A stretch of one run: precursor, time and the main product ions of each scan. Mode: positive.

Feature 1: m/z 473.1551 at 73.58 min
116.9674 (28), 195.0349 (100), 237.0818 (21), 361.1537 (9), 417.2171 (7)

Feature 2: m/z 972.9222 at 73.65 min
295.2855 (5), 311.2809 (4), 313.2794 (7), 341.3487 (15), 577.5862 (4), 619.7048 (4), 623.5564 (10), 625.5186 (30), 626.6619 (10), 627.5713 (88), 629.6434 (5), 647.5315 (5), 650.6017 (7), 651.5884 (34), 653.6760 (5), 671.6018 (7), 673.5668 (5), 675.6618 (4), 699.5583 (17), 936.8967 (5), 937.7338 (6), 955.1466 (20), 955.8317 (100)

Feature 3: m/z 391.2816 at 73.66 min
113.1252 (46), 148.9546 (100), 167.0345 (24), 261.0263 (25), 279.0899 (98), 373.3015 (13)

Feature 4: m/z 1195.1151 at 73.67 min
313.2643 (9), 325.3210 (7), 415.4561 (7), 477.5088 (5), 531.5061 (6), 543.4048 (5), 549.6160 (4), 599.5890 (5), 749.7915 (5), 789.1724 (5), 838.2145 (4), 929.8013 (4), 953.9916 (6), 1022.2689 (8), 1053.9933 (6), 1096.0806 (5), 1177.1318 (34), 1178.1943 (100)

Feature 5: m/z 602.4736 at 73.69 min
142.0544 (12), 156.1819 (40), 163.1616 (9), 173.1492 (11), 196.1603 (9), 237.1670 (6), 249.2853 (11), 252.2378 (10), 264.9256 (13), 266.3261 (7), 271.2881 (6), 274.2524 (6), 319.3165 (29), 322.2548 (8), 339.3420 (10), 376.2994 (10), 416.3909 (12), 432.3869 (12), 471.2054 (7), 509.2858 (8), 510.5251 (16), 528.5714 (11), 529.4683 (7), 541.6953 (10), 542.4522 (14), 544.4650 (18), 546.5962 (15), 549.3871 (6), 558.5261 (11), 560.5021 (11), 566.6342 (17), 567.5839 (28), 584.5519 (100), 585.3981 (59), 586.3029 (10), 592.6725 (6)

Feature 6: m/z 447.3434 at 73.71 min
85.0826 (17), 99.0877 (14), 141.0468 (68), 149.0046 (6), 289.0825 (100), 307.1055 (28), 431.0891 (4)

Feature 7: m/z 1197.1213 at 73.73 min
269.2369 (10), 272.1777 (5), 286.1498 (7), 297.1385 (6), 339.3336 (6), 341.2449 (11), 398.4636 (7), 407.2754 (8), 410.4023 (6), 449.4319 (6), 450.6736 (6), 461.4327 (6), 477.5540 (7), 479.4763 (12), 518.5767 (8), 549.5645 (8), 551.5758 (20), 577.5038 (12), 597.5712 (8), 619.5663 (6), 668.4672 (7), 669.7292 (15), 683.7479 (6), 765.7765 (7), 791.6882 (6), 796.8448 (6), 826.3057 (20), 901.1073 (6), 955.8842 (8), 973.0594 (8), 1121.3175 (6), 1144.2766 (7), 1161.4237 (17), 1179.1378 (17), 1180.2650 (100), 1197.1122 (87)

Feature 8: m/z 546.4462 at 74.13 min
156.0882 (27), 210.1189 (5), 318.2397 (4), 387.0228 (7), 405.4805 (4), 429.3389 (6), 447.3346 (99), 448.1570 (6), 454.3520 (4), 469.4849 (4), 473.4465 (8), 474.2909 (4), 486.3950 (6), 487.4246 (4), 488.3714 (9), 489.4477 (5), 510.2585 (6), 511.3458 (13), 527.7167 (13), 528.5320 (63), 529.4384 (100)

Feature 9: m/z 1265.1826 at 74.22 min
276.2647 (4), 415.3900 (6), 477.5646 (6), 615.5751 (5), 688.6571 (7), 757.5297 (4), 843.8845 (5), 1095.6893 (4), 1123.9194 (4), 1166.2739 (5), 1247.4955 (25), 1248.2196 (100)

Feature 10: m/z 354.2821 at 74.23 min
103.0581 (100), 175.0663 (64), 336.3453 (7), 337.2480 (33)

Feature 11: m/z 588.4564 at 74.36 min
142.0788 (45), 156.1735 (8), 163.0852 (7), 222.2095 (4), 328.3428 (4), 341.2929 (5), 351.3633 (4), 357.1137 (5), 360.3858 (5), 367.3412 (6), 394.2589 (7), 420.4970 (5), 437.1173 (6), 441.3365 (6), 461.3805 (7), 462.4353 (6), 470.4370 (8), 485.4760 (5), 513.3590 (4), 515.2151 (10), 516.5400 (6), 528.5251 (6), 529.5291 (6), 530.3812 (8), 543.5437 (9), 544.4873 (8), 547.9488 (4), 552.4503 (7), 553.4175 (7), 555.4681 (6), 559.5444 (8), 570.4592 (100), 571.4841 (52)

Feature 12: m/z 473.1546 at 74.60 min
103.0749 (4), 116.9673 (32), 195.0346 (100), 237.0812 (18), 361.1541 (10), 417.2166 (5)

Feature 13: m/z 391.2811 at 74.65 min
113.1065 (33), 148.9600 (97), 167.0402 (21), 261.0255 (19), 279.1106 (100), 373.3188 (12), 374.3687 (7)

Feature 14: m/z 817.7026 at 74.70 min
184.0113 (100), 184.9917 (15), 186.0230 (6), 799.8126 (24), 800.7747 (10)

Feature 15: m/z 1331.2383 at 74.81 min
325.2475 (6), 341.3443 (4), 395.3929 (7), 409.4245 (6), 487.4698 (6), 611.7651 (5), 679.7919 (5), 735.7367 (5), 756.0642 (4), 805.8502 (4), 901.8225 (5), 1158.3434 (6), 1164.2236 (8), 1313.3718 (16), 1314.2806 (100)

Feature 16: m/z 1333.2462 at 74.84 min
341.2820 (5), 345.0824 (5), 360.3550 (5), 531.5765 (5), 545.6814 (8), 626.3801 (5), 668.6777 (5), 669.8879 (5), 783.0001 (4), 802.9575 (5), 905.4518 (4), 955.0492 (9), 959.1401 (4), 1024.1426 (5), 1030.2355 (4), 1126.6035 (5), 1160.0269 (7), 1166.3285 (4), 1232.0885 (4), 1248.9900 (5), 1315.5817 (34), 1316.2963 (100)

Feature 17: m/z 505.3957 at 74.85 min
157.0419 (5), 165.1396 (5), 170.1236 (6), 174.0786 (5), 174.9899 (6), 179.1683 (7), 184.0933 (5), 195.0507 (4), 204.1078 (5), 209.1918 (5), 210.2140 (8), 222.9853 (10), 239.2643 (5), 261.0685 (5), 279.2487 (4), 281.0857 (7), 339.3459 (6), 356.3641 (7), 388.1685 (5), 404.3617 (6), 417.3471 (10), 429.2184 (8), 431.3694 (6), 441.1815 (6), 443.3770 (9), 445.3573 (28), 446.3203 (8), 447.3618 (8), 448.5096 (9), 449.4163 (9), 461.3892 (4), 469.4723 (12), 470.4323 (8), 487.4295 (100), 488.3217 (71), 489.2174 (5)

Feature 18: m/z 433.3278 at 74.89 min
98.9837 (100), 149.0224 (39), 208.9517 (19), 210.9486 (23), 433.3320 (5)

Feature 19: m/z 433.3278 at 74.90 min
85.1046 (34), 99.1248 (18), 127.0553 (57), 141.0862 (63), 148.9496 (17), 208.9574 (7), 210.9282 (8), 239.2182 (8), 275.0441 (87), 289.0901 (100), 293.1598 (25), 307.2207 (23), 320.9348 (71), 322.3541 (7), 323.0186 (43), 345.0641 (5), 375.2150 (5), 391.2441 (4), 398.1393 (4), 415.2698 (33), 416.3630 (9)

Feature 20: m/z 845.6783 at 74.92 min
184.0444 (100), 184.9377 (17), 524.5425 (5), 600.5978 (7), 827.7469 (22), 828.8402 (23)

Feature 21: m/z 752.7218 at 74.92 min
95.0849 (4), 121.1003 (5), 184.0720 (12), 266.2816 (6), 361.2715 (31), 364.2584 (21), 387.2863 (4), 389.3023 (100), 392.2885 (9), 611.5331 (6)

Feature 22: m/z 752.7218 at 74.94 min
361.2221 (24), 364.1998 (100), 365.2160 (8), 389.2651 (54), 390.3095 (5), 391.7054 (6), 392.3225 (72), 611.6140 (34), 694.7013 (5), 734.5643 (34), 735.6239 (10)

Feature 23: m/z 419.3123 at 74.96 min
100.1114 (11), 101.1153 (6), 109.1004 (4), 137.0947 (4), 149.0223 (100), 152.0427 (4), 152.1789 (6), 255.8397 (5), 276.7411 (4), 324.0632 (5), 359.3436 (5), 359.9362 (4), 360.8355 (19), 361.0157 (9), 401.3544 (8)

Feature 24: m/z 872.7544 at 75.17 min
184.0033 (12), 549.5244 (4), 551.5356 (35), 573.6346 (12), 575.5712 (45), 577.5710 (12), 599.5076 (57), 601.5695 (6), 627.6265 (5), 837.8688 (9), 854.7483 (5), 855.7793 (100)

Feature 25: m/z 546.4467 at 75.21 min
210.2596 (6), 310.2647 (4), 411.2186 (6), 428.4462 (5), 444.3328 (5), 447.3251 (100), 510.3849 (7), 511.2082 (4), 528.3660 (56), 529.4087 (78), 530.4963 (6)

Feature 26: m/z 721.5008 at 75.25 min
184.0556 (100), 185.1089 (22), 256.3093 (4), 337.2017 (7), 376.0049 (5), 421.2975 (4), 479.5168 (12), 483.4011 (7), 497.4172 (16), 502.7757 (5), 510.3497 (7), 515.3850 (7), 537.5938 (20), 539.2865 (7), 551.5143 (8), 552.7723 (12), 557.6798 (6), 580.5208 (7), 597.5833 (17), 633.5322 (4), 645.4247 (6), 647.4581 (12), 657.7080 (5), 659.7087 (4), 661.4451 (16), 662.6091 (14), 663.6442 (9), 703.5660 (52), 704.5806 (11)

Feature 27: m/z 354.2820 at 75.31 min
103.0574 (100), 175.0355 (65), 336.2288 (6), 337.2354 (33)

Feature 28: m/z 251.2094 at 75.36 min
123.1391 (8), 124.0608 (12), 138.1099 (8), 139.1346 (18), 141.1507 (6), 152.0409 (8), 153.1632 (16), 154.0447 (100), 179.1736 (21), 180.1836 (11), 191.1383 (44), 192.1154 (8), 193.1962 (15), 194.0900 (34), 195.0220 (6), 208.1759 (7), 209.1573 (5), 215.1324 (8), 217.0671 (5), 233.1153 (45), 234.1486 (19)

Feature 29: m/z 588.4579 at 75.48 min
128.0913 (5), 142.0609 (23), 156.0675 (4), 231.1603 (4), 282.1104 (4), 287.3553 (7), 352.1060 (4), 369.2673 (6), 425.1871 (4), 447.2815 (10), 471.2636 (5), 503.1508 (4), 512.2753 (6), 514.4032 (6), 528.4976 (14), 529.4792 (9), 530.3929 (13), 531.4171 (11), 544.4754 (8), 553.0534 (12), 570.4672 (100), 571.4669 (27), 580.0565 (7)

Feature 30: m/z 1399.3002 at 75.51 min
311.3613 (9), 347.2588 (6), 368.3677 (6), 404.3553 (8), 412.3417 (8), 478.5601 (5), 516.5249 (8), 545.7759 (6), 552.3663 (5), 598.5284 (6), 613.4706 (9), 619.6778 (7), 646.9548 (8), 679.6984 (5), 830.8788 (5), 884.9662 (8), 892.9609 (7), 936.9865 (5), 942.7031 (10), 965.6888 (7), 1037.0809 (7), 1063.2369 (8), 1071.4841 (10), 1078.9203 (5), 1098.1533 (6), 1139.3922 (9), 1147.4989 (5), 1153.8014 (5), 1159.3969 (11), 1176.8931 (5), 1247.0332 (5), 1287.1604 (6), 1340.5300 (8), 1363.9814 (8), 1381.7686 (13), 1383.2026 (100)

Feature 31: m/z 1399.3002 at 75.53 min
397.3867 (4), 409.3812 (5), 421.2878 (6), 477.5199 (6), 515.4055 (5), 517.4791 (8), 549.6271 (5), 551.6734 (8), 561.7683 (7), 655.8535 (4), 801.6426 (7), 835.8151 (6), 851.7593 (5), 917.9250 (5), 986.1088 (8), 993.8274 (4), 1022.0930 (6), 1077.0803 (5), 1146.2531 (11), 1147.0090 (14), 1147.7374 (6), 1226.2782 (5), 1230.1703 (4), 1232.2954 (10), 1300.2751 (19), 1339.3374 (7), 1380.6871 (4), 1381.5847 (22), 1382.3300 (100), 1383.2515 (8)

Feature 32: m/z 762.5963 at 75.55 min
183.9821 (96), 185.0552 (10), 607.4804 (11), 621.5443 (5), 663.5123 (100), 702.6466 (4), 744.6405 (7), 745.6345 (9)

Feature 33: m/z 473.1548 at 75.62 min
103.0748 (5), 116.9673 (21), 195.0347 (100), 237.0812 (39), 361.1540 (12), 417.2173 (14)

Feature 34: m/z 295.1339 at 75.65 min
95.0854 (51), 98.0955 (68), 99.0989 (43), 99.9691 (32), 109.1011 (51), 123.0792 (95), 135.1159 (66), 138.1264 (78), 139.1298 (85), 140.1063 (56), 140.1335 (36), 149.1311 (58), 153.1364 (39), 163.1862 (38), 164.1414 (39), 165.1460 (61), 166.1485 (43), 180.1660 (44), 194.1531 (41), 220.1670 (70), 221.1173 (47), 234.1810 (56), 235.1790 (60), 237.2000 (63), 238.1779 (72), 238.2166 (90), 253.0777 (56), 277.1543 (72), 277.1942 (79), 277.2314 (100)

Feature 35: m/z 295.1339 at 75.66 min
99.1054 (4), 123.1492 (9), 139.0254 (6), 140.0762 (5), 159.1646 (4), 179.1233 (4), 183.1810 (12), 211.2054 (4), 212.1069 (5), 221.1514 (11), 223.1762 (33), 235.1591 (26), 236.1971 (7), 237.2029 (41), 238.2790 (25), 249.2386 (10), 252.2342 (19), 253.1314 (11), 267.2903 (11), 277.1698 (100), 278.2508 (29)

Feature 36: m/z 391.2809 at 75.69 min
113.0986 (30), 148.9773 (100), 166.9677 (20), 261.1349 (21), 279.0618 (99), 373.2740 (13), 374.3189 (4)

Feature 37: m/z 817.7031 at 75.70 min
183.9978 (100), 185.0151 (14), 186.0268 (4), 799.6709 (27), 800.7943 (5)

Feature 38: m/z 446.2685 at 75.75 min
122.9437 (5), 155.8928 (5), 178.2102 (4), 196.1104 (4), 220.0541 (4), 288.2169 (5), 305.8810 (6), 329.1453 (6), 342.0355 (6), 386.3480 (13), 388.2084 (5), 389.4457 (4), 403.2963 (5), 404.3981 (4), 411.2672 (7), 428.3045 (55), 429.3046 (66), 430.1721 (100)

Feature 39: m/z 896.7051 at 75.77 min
184.1170 (19), 311.2850 (9), 313.1946 (5), 549.4929 (5), 551.5332 (100), 575.5753 (23), 577.6921 (14), 597.5662 (9), 599.4995 (21), 601.4495 (7), 623.5388 (37), 625.6515 (5), 879.7566 (96)

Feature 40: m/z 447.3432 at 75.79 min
85.0325 (25), 86.0691 (5), 99.0520 (19), 100.0997 (7), 141.0592 (66), 142.1171 (34), 148.9566 (6), 289.0782 (63), 290.0716 (100), 307.1533 (15), 308.1826 (34), 430.3549 (8), 431.3221 (9)

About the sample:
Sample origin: Mus musculus
Preparation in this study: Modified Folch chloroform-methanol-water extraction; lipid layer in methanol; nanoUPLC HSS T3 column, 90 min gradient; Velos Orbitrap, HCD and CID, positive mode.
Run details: material: lung; method: LC-MS/MS lipidomics, HSS T3 column, Velos Orbitrap, positive mode; strain: C57BL/6J
Title: Lipidomics reveals dramatic lipid compositional changes in the maturing postnatal lung
